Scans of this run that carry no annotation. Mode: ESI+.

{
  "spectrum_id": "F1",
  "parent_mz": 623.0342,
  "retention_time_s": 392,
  "peak_mz": [184.0736, 289.9451, 331.9530, 351.9612, 393.9688, 413.9698, 415.9717, 455.9887, 475.9991, 477.9894, 540.0060, 541.0131, 558.0184, 623.0329],
  "rel_int": [0.40, 0.09, 0.12, 0.08, 0.27, 0.19, 0.14, 0.18, 0.26, 0.44, 1.00, 0.15, 0.36, 0.92]
}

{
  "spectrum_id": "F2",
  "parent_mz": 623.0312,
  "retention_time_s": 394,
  "peak_mz": [184.0745, 289.9406, 331.9503, 351.9560, 393.9682, 413.9775, 415.9700, 455.9877, 475.9863, 477.9919, 540.0031, 541.0098, 558.0182, 623.0321],
  "rel_int": [0.22, 0.09, 0.14, 0.10, 0.19, 0.10, 0.13, 0.22, 0.23, 0.45, 0.95, 0.10, 0.34, 1.00]
}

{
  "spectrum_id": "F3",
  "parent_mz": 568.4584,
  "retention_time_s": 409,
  "peak_mz": [95.0907, 102.0927, 104.1139, 123.1167, 146.9827, 184.0759, 311.2960, 312.2905, 328.3114, 368.3467, 369.3201, 369.3552, 463.2021, 566.3625],
  "rel_int": [0.08, 0.17, 0.12, 0.28, 0.08, 0.48, 0.49, 0.13, 0.13, 1.00, 0.10, 0.32, 0.08, 0.08]
}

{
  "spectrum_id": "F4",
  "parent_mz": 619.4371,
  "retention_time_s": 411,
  "peak_mz": [184.0762, 331.9539, 351.9620, 393.9725, 413.9792, 415.9736, 455.9790, 457.9793, 475.9984, 477.9902, 540.0031, 541.0107, 558.0190, 619.4393],
  "rel_int": [0.07, 0.07, 0.05, 0.16, 0.07, 0.10, 0.12, 0.06, 0.14, 0.19, 0.52, 0.06, 0.19, 1.00]
}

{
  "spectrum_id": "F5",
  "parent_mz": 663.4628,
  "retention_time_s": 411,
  "peak_mz": [104.1102, 124.1263, 174.0018, 184.0754, 185.0759, 319.0704, 337.2752, 339.2589, 377.2634, 459.2478, 547.3293, 621.9171, 622.0062, 663.4659],
  "rel_int": [0.03, 0.02, 0.02, 0.33, 0.03, 0.02, 0.03, 0.02, 0.02, 0.02, 0.03, 0.02, 0.02, 1.00]
}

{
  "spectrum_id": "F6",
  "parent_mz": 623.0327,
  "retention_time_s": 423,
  "peak_mz": [289.9408, 291.9328, 331.9519, 351.9526, 393.9690, 413.9785, 415.9728, 455.9890, 475.9899, 477.9892, 540.0063, 541.0085, 558.0161, 623.0308],
  "rel_int": [0.10, 0.08, 0.12, 0.11, 0.18, 0.22, 0.14, 0.22, 0.23, 0.44, 1.00, 0.16, 0.35, 0.93]
}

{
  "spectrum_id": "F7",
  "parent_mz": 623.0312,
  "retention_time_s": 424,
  "peak_mz": [184.0762, 331.9490, 351.9602, 393.9671, 395.9693, 413.9722, 415.9715, 455.9913, 475.9917, 477.9896, 540.0045, 541.0132, 558.0176, 623.0359],
  "rel_int": [0.09, 0.08, 0.10, 0.17, 0.06, 0.13, 0.12, 0.21, 0.23, 0.39, 0.91, 0.13, 0.27, 1.00]
}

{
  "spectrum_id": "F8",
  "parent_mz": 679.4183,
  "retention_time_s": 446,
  "peak_mz": [184.0736, 241.0620, 349.2099, 351.2271, 352.2253, 353.2271, 375.2255, 379.2413, 679.4134],
  "rel_int": [0.41, 0.04, 0.13, 0.98, 0.23, 0.04, 0.32, 0.04, 1.00]
}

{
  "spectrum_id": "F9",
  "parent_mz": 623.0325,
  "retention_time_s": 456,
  "peak_mz": [269.9391, 289.9474, 331.9532, 351.9512, 393.9725, 413.9654, 415.9669, 455.9856, 475.9969, 477.9884, 540.0062, 541.0012, 558.0149, 623.0304],
  "rel_int": [0.08, 0.07, 0.14, 0.07, 0.29, 0.14, 0.15, 0.17, 0.25, 0.34, 1.00, 0.12, 0.30, 0.91]
}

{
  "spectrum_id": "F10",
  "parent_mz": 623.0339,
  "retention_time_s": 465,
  "peak_mz": [184.0768, 289.9460, 331.9535, 351.9583, 393.9743, 413.9739, 415.9748, 455.9855, 457.9843, 476.0001, 477.9860, 540.0062, 558.0151, 623.0315],
  "rel_int": [0.11, 0.11, 0.11, 0.13, 0.27, 0.14, 0.20, 0.23, 0.10, 0.23, 0.38, 1.00, 0.32, 0.92]
}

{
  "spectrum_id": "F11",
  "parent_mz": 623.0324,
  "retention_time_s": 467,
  "peak_mz": [331.9566, 351.9617, 353.2477, 393.9761, 413.9811, 415.9722, 455.9901, 475.9917, 477.9920, 478.9748, 540.0059, 541.0125, 558.0176, 623.0322],
  "rel_int": [0.09, 0.09, 0.06, 0.21, 0.12, 0.13, 0.17, 0.17, 0.30, 0.08, 1.00, 0.10, 0.24, 0.83]
}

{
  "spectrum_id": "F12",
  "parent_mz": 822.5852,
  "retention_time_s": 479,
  "peak_mz": [146.9845, 184.0752, 185.0804, 421.2293, 617.5485, 639.5053, 639.5287, 640.5240, 763.5142, 764.5270],
  "rel_int": [0.34, 1.00, 0.06, 0.05, 0.06, 0.12, 0.12, 0.11, 0.13, 0.04]
}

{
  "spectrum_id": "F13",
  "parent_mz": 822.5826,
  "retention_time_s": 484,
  "peak_mz": [146.9834, 184.0747, 423.3241, 617.5420, 637.4778, 638.4786, 639.4955, 640.4965, 640.5268, 761.4763, 762.4735, 763.4768, 820.5484, 822.5853],
  "rel_int": [0.52, 1.00, 0.15, 0.09, 0.47, 0.21, 0.41, 0.18, 0.14, 0.18, 0.11, 0.17, 0.12, 0.19]
}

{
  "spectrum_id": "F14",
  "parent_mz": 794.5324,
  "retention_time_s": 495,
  "peak_mz": [146.9839, 184.0743, 185.0768, 186.0796, 611.4672, 612.4669, 613.4893, 613.5123, 614.4875, 615.4986, 735.4604, 736.4646, 737.4777],
  "rel_int": [0.30, 1.00, 0.13, 0.05, 0.23, 0.07, 0.10, 0.10, 0.05, 0.07, 0.10, 0.05, 0.08]
}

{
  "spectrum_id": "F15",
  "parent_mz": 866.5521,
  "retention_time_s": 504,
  "peak_mz": [146.9829, 184.0737, 264.2639, 265.2753, 282.2875, 615.4965, 616.4980, 627.5238, 739.4825, 740.4888, 751.5331, 798.5587, 799.5563, 810.5876],
  "rel_int": [0.52, 0.61, 0.85, 0.46, 0.21, 0.97, 0.32, 0.20, 0.96, 0.53, 0.33, 1.00, 0.52, 0.48]
}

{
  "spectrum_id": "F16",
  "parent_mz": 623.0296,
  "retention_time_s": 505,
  "peak_mz": [292.9314, 331.9436, 393.9744, 413.9750, 415.9734, 455.9876, 457.9797, 476.0017, 477.9941, 494.0052, 540.0076, 540.9937, 558.0114, 623.0305],
  "rel_int": [0.10, 0.11, 0.21, 0.11, 0.15, 0.22, 0.09, 0.12, 0.38, 0.08, 0.83, 0.10, 0.28, 1.00]
}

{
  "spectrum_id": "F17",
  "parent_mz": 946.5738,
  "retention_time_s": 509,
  "peak_mz": [146.9838, 184.0739, 200.9526, 575.4843, 605.5705, 606.5328, 627.5312, 628.5332, 751.5043, 751.5447, 752.5198, 808.5830, 810.6068, 811.5927],
  "rel_int": [1.00, 0.11, 0.12, 0.09, 0.19, 0.10, 0.27, 0.19, 0.20, 0.26, 0.11, 0.14, 0.94, 0.34]
}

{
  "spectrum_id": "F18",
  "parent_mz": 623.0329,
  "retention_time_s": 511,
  "peak_mz": [289.9409, 331.9560, 333.9493, 393.9634, 395.9621, 413.9717, 415.9770, 455.9879, 475.9898, 477.9848, 540.0042, 540.9940, 558.0146, 623.0334],
  "rel_int": [0.16, 0.12, 0.10, 0.17, 0.09, 0.18, 0.20, 0.14, 0.17, 0.33, 1.00, 0.10, 0.19, 0.74]
}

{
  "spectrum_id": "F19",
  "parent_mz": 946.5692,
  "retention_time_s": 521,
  "peak_mz": [146.9809, 184.0776, 605.5497, 606.5653, 627.5092, 628.5345, 751.4598, 751.5272, 752.5311, 780.5330, 808.5762, 810.5931, 811.6088, 812.6166],
  "rel_int": [0.70, 0.14, 0.16, 0.12, 0.28, 0.24, 0.13, 0.49, 0.35, 0.12, 0.17, 1.00, 0.52, 0.13]
}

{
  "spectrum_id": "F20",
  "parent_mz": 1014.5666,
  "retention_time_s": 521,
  "peak_mz": [146.9842, 605.5549, 627.5412, 628.5410, 751.4602, 751.5290, 752.5309, 753.5305, 808.5842, 810.5150, 810.6076, 811.6060, 812.5698, 812.6196],
  "rel_int": [0.39, 0.11, 0.21, 0.13, 0.10, 0.35, 0.17, 0.11, 0.21, 0.21, 1.00, 0.65, 0.14, 0.17]
}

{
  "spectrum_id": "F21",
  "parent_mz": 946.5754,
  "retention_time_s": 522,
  "peak_mz": [146.9836, 605.5441, 625.5135, 627.4456, 627.5317, 628.5363, 749.4857, 751.4552, 751.5294, 752.5261, 808.5783, 810.5950, 811.5987, 812.5892],
  "rel_int": [0.84, 0.16, 0.12, 0.11, 0.34, 0.19, 0.11, 0.09, 0.42, 0.28, 0.26, 1.00, 0.55, 0.12]
}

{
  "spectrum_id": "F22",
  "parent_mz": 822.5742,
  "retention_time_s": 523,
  "peak_mz": [146.9836, 184.0744, 185.0758, 222.0112, 310.9194, 441.2322, 639.4830, 640.4985, 641.5118, 763.4969, 764.4659, 764.5109, 765.5033, 822.5660],
  "rel_int": [0.45, 1.00, 0.08, 0.08, 0.08, 0.09, 0.18, 0.15, 0.33, 0.18, 0.07, 0.08, 0.16, 0.08]
}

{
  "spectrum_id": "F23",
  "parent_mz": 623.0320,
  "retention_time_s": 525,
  "peak_mz": [254.1842, 291.9372, 331.9393, 351.9598, 393.9414, 393.9690, 413.9764, 415.9729, 455.9582, 476.0010, 477.9910, 540.0068, 540.9987, 558.0099],
  "rel_int": [0.12, 0.13, 0.20, 0.17, 0.19, 0.18, 0.17, 0.22, 0.13, 0.40, 0.51, 1.00, 0.14, 0.27]
}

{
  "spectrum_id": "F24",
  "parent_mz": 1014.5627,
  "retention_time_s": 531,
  "peak_mz": [146.9852, 184.0792, 336.9314, 605.5618, 627.5092, 751.5219, 752.5322, 780.5464, 808.5398, 810.5869, 811.4670, 811.6010, 812.6025, 878.5729],
  "rel_int": [0.49, 0.08, 0.11, 0.09, 0.10, 0.31, 0.18, 0.09, 0.11, 1.00, 0.08, 0.72, 0.11, 0.11]
}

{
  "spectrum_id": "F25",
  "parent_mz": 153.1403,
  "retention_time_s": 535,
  "peak_mz": [96.0867, 111.0936, 125.1074, 153.1389],
  "rel_int": [0.06, 0.10, 0.07, 1.00]
}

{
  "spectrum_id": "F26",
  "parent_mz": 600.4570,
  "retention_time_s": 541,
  "peak_mz": [134.9952, 158.9671, 200.9512, 226.9516, 258.9010, 319.2166, 322.2741, 465.2221, 531.4525, 532.4712, 533.4027, 533.4637, 534.4763, 600.4565],
  "rel_int": [0.14, 0.06, 0.22, 0.12, 0.10, 0.05, 0.07, 0.07, 0.05, 1.00, 0.12, 0.42, 0.08, 0.07]
}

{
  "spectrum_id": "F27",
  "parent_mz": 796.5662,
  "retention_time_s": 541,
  "peak_mz": [146.9834, 184.0724, 216.9239, 591.5341, 613.4256, 613.4826, 614.4534, 614.4873, 615.5062, 616.4890, 737.4730, 738.4998, 739.4856, 796.5597],
  "rel_int": [0.47, 1.00, 0.11, 0.09, 0.10, 0.21, 0.09, 0.08, 0.12, 0.08, 0.20, 0.11, 0.11, 0.13]
}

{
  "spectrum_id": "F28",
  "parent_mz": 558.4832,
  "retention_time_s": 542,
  "peak_mz": [156.9066, 158.9688, 216.9266, 218.9096, 226.9107, 226.9471, 290.9737, 314.9996, 556.4177, 558.4822],
  "rel_int": [0.02, 0.07, 0.03, 0.02, 0.02, 0.04, 0.02, 0.02, 0.02, 1.00]
}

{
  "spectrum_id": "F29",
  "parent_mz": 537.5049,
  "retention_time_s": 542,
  "peak_mz": [200.9537, 236.2372, 250.2583, 251.2621, 262.2537, 263.2537, 264.2663, 280.2330, 280.2622],
  "rel_int": [0.08, 0.10, 0.12, 0.04, 1.00, 0.17, 0.17, 0.05, 0.16]
}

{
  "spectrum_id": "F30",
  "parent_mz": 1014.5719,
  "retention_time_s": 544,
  "peak_mz": [146.9835, 158.9655, 216.9185, 226.9578, 404.9158, 627.5325, 751.4785, 751.5194, 752.5209, 808.5244, 808.6106, 810.6093, 811.5952, 812.5912],
  "rel_int": [0.35, 0.09, 0.13, 0.19, 0.10, 0.16, 0.17, 0.20, 0.09, 0.11, 0.09, 1.00, 0.41, 0.10]
}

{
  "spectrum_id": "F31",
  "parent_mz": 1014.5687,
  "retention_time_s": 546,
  "peak_mz": [146.9831, 200.9590, 226.9499, 605.5485, 606.5537, 628.5369, 749.5223, 751.5279, 752.5312, 810.5914, 811.4594, 811.6001, 812.5743, 812.6074],
  "rel_int": [0.21, 0.22, 0.25, 0.11, 0.09, 0.14, 0.11, 0.34, 0.14, 1.00, 0.11, 0.47, 0.11, 0.14]
}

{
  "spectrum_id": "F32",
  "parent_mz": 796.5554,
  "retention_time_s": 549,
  "peak_mz": [109.1061, 146.9468, 146.9845, 158.9643, 184.0740, 226.9564, 591.5045, 591.5325, 613.4988, 614.4896, 615.4954, 737.4986, 738.4806, 739.4902],
  "rel_int": [0.08, 0.11, 0.41, 0.11, 1.00, 0.21, 0.08, 0.09, 0.25, 0.15, 0.18, 0.15, 0.15, 0.20]
}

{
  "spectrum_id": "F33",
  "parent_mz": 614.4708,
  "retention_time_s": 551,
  "peak_mz": [216.9254, 284.2646, 546.4819, 547.4206, 547.4888, 548.4868],
  "rel_int": [0.09, 0.04, 1.00, 0.11, 0.51, 0.13]
}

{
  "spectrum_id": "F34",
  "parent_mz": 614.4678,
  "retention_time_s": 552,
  "peak_mz": [135.0064, 158.9664, 177.0036, 216.9248, 546.2672, 546.3585, 546.4816, 547.3640, 547.4899, 548.4146, 548.4651, 548.4938, 611.4586, 611.5110],
  "rel_int": [0.06, 0.05, 0.06, 0.14, 0.05, 0.06, 1.00, 0.05, 0.33, 0.05, 0.11, 0.10, 0.06, 0.05]
}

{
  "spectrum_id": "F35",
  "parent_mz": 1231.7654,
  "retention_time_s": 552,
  "peak_mz": [810.6020, 1117.6361, 1118.6230, 1119.6440, 1156.6881, 1157.6968, 1158.6204, 1158.6995, 1159.6956, 1175.6808, 1198.7727, 1199.7924, 1213.7683, 1231.7710],
  "rel_int": [0.13, 0.10, 0.21, 0.25, 0.11, 0.66, 0.19, 0.49, 0.21, 0.15, 0.21, 0.16, 0.13, 1.00]
}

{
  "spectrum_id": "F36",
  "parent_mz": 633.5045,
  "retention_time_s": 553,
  "peak_mz": [226.9493, 236.2343, 238.2525, 250.2452, 252.2643, 265.2839, 268.2645, 313.2678, 321.2186, 321.2455, 377.2592, 378.2446, 631.5037, 633.4985],
  "rel_int": [0.25, 0.06, 0.10, 0.14, 0.07, 0.07, 0.08, 0.10, 0.07, 0.12, 0.15, 0.07, 0.09, 1.00]
}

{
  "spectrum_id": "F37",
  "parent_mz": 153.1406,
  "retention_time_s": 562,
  "peak_mz": [96.0851, 98.0816, 111.0929, 125.1095, 153.1406],
  "rel_int": [0.13, 0.05, 0.15, 0.05, 1.00]
}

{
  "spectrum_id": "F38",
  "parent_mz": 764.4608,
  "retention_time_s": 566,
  "peak_mz": [158.9144, 158.9651, 184.0722, 185.0726, 225.1106, 226.9533, 560.3876, 560.4997, 561.4904, 562.5018],
  "rel_int": [0.07, 1.00, 0.23, 0.07, 0.05, 0.55, 0.04, 0.42, 0.19, 0.05]
}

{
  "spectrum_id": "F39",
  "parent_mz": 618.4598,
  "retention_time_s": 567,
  "peak_mz": [216.9246, 248.9779, 415.9688, 477.9813, 539.8652, 540.0085, 558.0209, 560.4983, 561.5063, 562.4901, 562.5196, 615.5303, 615.5588, 616.5688],
  "rel_int": [0.05, 0.06, 0.06, 0.07, 0.06, 0.20, 0.06, 1.00, 0.45, 0.06, 0.07, 0.06, 0.06, 0.06]
}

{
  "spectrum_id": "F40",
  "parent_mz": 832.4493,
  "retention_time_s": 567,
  "peak_mz": [158.9660, 226.9513, 294.9343, 560.4991, 561.5035],
  "rel_int": [0.31, 1.00, 0.05, 0.16, 0.06]
}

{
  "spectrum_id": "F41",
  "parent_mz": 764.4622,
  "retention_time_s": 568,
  "peak_mz": [158.9640, 184.0725, 185.0779, 216.9254, 226.9515, 227.9514, 560.4936, 561.4995, 562.5092],
  "rel_int": [1.00, 0.41, 0.04, 0.07, 0.72, 0.07, 0.54, 0.18, 0.04]
}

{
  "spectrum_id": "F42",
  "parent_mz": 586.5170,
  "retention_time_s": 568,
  "peak_mz": [216.9311, 219.0698, 226.9601, 254.2607, 264.2635, 265.2575, 556.5167, 584.4587, 586.5135],
  "rel_int": [0.03, 0.03, 0.04, 0.04, 0.03, 0.03, 0.08, 0.05, 1.00]
}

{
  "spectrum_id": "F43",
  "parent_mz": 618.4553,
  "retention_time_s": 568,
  "peak_mz": [95.0961, 164.9230, 236.2321, 251.0818, 307.3181, 393.9703, 415.9451, 477.9571, 477.9844, 540.0042, 560.4999, 561.4322, 561.5022, 562.4941],
  "rel_int": [0.07, 0.11, 0.08, 0.09, 0.07, 0.08, 0.09, 0.07, 0.10, 0.43, 1.00, 0.08, 0.34, 0.08]
}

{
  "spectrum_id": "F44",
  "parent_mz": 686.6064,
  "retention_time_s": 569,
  "peak_mz": [164.9231, 221.0648, 401.2627, 403.2770, 421.2483, 560.3926, 560.4927, 561.4000, 561.4947, 668.5850, 683.5217, 684.5082, 684.5826, 686.6020],
  "rel_int": [0.02, 0.02, 0.03, 0.02, 0.03, 0.03, 0.32, 0.01, 0.11, 0.02, 0.06, 0.04, 0.04, 1.00]
}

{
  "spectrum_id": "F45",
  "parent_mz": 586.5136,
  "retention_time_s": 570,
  "peak_mz": [249.1420, 317.1858, 336.2986, 556.5214, 583.3433, 584.4329, 584.5195, 586.5090],
  "rel_int": [0.04, 0.04, 0.06, 0.04, 0.05, 0.04, 0.05, 1.00]
}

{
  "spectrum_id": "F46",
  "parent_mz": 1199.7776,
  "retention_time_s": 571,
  "peak_mz": [219.1746, 226.9522, 270.9808, 430.9048, 563.2186, 620.2834, 732.3811, 810.5739, 842.3737, 1010.6829, 1197.6691, 1197.7507, 1199.7788],
  "rel_int": [0.01, 0.02, 0.01, 0.02, 0.01, 0.01, 0.01, 0.02, 0.01, 0.01, 0.01, 0.06, 1.00]
}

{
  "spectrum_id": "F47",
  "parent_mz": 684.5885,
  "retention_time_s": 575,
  "peak_mz": [107.9772, 135.0051, 216.9221, 225.1109, 226.9503, 401.2482, 403.2451, 403.2848, 407.2590, 560.4987, 562.5016, 666.5812, 681.5197, 684.5880],
  "rel_int": [0.03, 0.03, 0.08, 0.03, 0.08, 0.03, 0.04, 0.03, 0.03, 0.12, 0.10, 0.03, 0.03, 1.00]
}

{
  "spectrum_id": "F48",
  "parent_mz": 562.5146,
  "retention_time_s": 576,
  "peak_mz": [176.0632, 195.0362, 195.0607, 195.1892, 262.2479, 494.2826, 495.2737, 559.4500, 559.5219, 560.3546, 560.3972, 560.4523, 560.4981, 562.5084],
  "rel_int": [0.03, 0.03, 0.03, 0.03, 0.05, 0.04, 0.04, 0.03, 0.03, 0.03, 0.06, 0.17, 0.44, 1.00]
}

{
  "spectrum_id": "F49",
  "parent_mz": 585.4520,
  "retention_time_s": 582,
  "peak_mz": [134.9792, 135.0030, 158.9676, 176.0717, 190.9319, 200.9422, 216.9178, 226.9401, 244.9763, 336.3097, 529.3793, 556.5150, 582.5416, 585.4487],
  "rel_int": [0.06, 0.23, 0.11, 0.08, 0.07, 0.09, 0.08, 0.08, 0.08, 0.08, 0.06, 0.14, 0.06, 1.00]
}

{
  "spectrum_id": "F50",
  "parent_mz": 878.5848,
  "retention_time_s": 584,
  "peak_mz": [146.9837, 158.9637, 164.9964, 200.9521, 216.9251, 226.9473, 270.9688, 627.5358, 751.5309, 752.5209, 810.5063, 810.6004, 811.5941, 812.5991],
  "rel_int": [1.00, 0.21, 0.18, 0.28, 0.23, 0.32, 0.24, 0.52, 0.52, 0.34, 0.17, 0.82, 0.41, 0.19]
}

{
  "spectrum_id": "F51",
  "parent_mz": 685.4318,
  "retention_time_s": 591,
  "peak_mz": [685.4315],
  "rel_int": [1.00]
}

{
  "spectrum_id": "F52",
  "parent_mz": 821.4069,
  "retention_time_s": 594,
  "peak_mz": [158.9655, 216.9229, 226.9513, 588.5449, 685.4344, 686.4366, 687.4396],
  "rel_int": [0.06, 0.08, 0.10, 0.05, 1.00, 0.49, 0.14]
}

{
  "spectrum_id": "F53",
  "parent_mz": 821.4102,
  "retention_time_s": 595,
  "peak_mz": [155.1193, 158.1579, 158.9650, 216.9204, 226.9494, 352.8960, 588.5333, 589.5341, 615.4830, 685.2729, 685.4357, 686.3070, 686.4395, 687.4496],
  "rel_int": [0.04, 0.06, 0.05, 0.05, 0.10, 0.05, 0.13, 0.05, 0.04, 0.09, 1.00, 0.05, 0.47, 0.15]
}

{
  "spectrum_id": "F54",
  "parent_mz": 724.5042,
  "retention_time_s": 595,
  "peak_mz": [588.5312, 589.5326, 685.4338, 686.4368, 687.4415],
  "rel_int": [0.24, 0.09, 1.00, 0.33, 0.04]
}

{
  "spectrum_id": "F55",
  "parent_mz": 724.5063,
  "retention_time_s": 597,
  "peak_mz": [588.5289, 589.5317, 590.5352, 685.4338, 686.4372, 687.4417],
  "rel_int": [0.63, 0.24, 0.05, 1.00, 0.31, 0.06]
}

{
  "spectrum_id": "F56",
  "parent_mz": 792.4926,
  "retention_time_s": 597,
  "peak_mz": [158.9653, 184.0733, 185.0808, 226.9513, 588.5266, 589.5345],
  "rel_int": [1.00, 0.85, 0.08, 0.60, 0.31, 0.12]
}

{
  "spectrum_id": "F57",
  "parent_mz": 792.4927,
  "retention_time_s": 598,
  "peak_mz": [158.9650, 184.0725, 185.0772, 216.9219, 226.9503, 588.5288, 589.5330],
  "rel_int": [0.85, 1.00, 0.09, 0.04, 0.51, 0.28, 0.14]
}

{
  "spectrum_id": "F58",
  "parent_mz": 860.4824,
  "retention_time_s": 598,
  "peak_mz": [158.9664, 198.1320, 226.9511, 294.9358, 588.5267, 589.5352],
  "rel_int": [0.41, 0.06, 1.00, 0.09, 0.12, 0.05]
}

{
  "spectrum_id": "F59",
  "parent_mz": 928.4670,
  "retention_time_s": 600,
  "peak_mz": [158.9658, 226.9507, 227.9548, 294.9391, 588.4949, 588.5328, 589.5338],
  "rel_int": [0.27, 1.00, 0.05, 0.10, 0.06, 0.11, 0.05]
}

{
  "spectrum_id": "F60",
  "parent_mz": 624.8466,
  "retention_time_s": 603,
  "peak_mz": [158.9685, 200.9552, 216.9270, 218.9216, 226.9536, 352.8937, 475.9937, 539.9924, 622.0300, 622.9484, 623.0260],
  "rel_int": [0.17, 0.04, 0.24, 0.04, 0.34, 0.04, 0.05, 0.08, 1.00, 0.05, 0.21]
}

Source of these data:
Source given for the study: animalia
Mass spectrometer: maXis
Preparation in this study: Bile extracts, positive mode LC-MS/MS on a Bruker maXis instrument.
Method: positive mode LC-MS/MS, maXis
Material: bile
Dataset: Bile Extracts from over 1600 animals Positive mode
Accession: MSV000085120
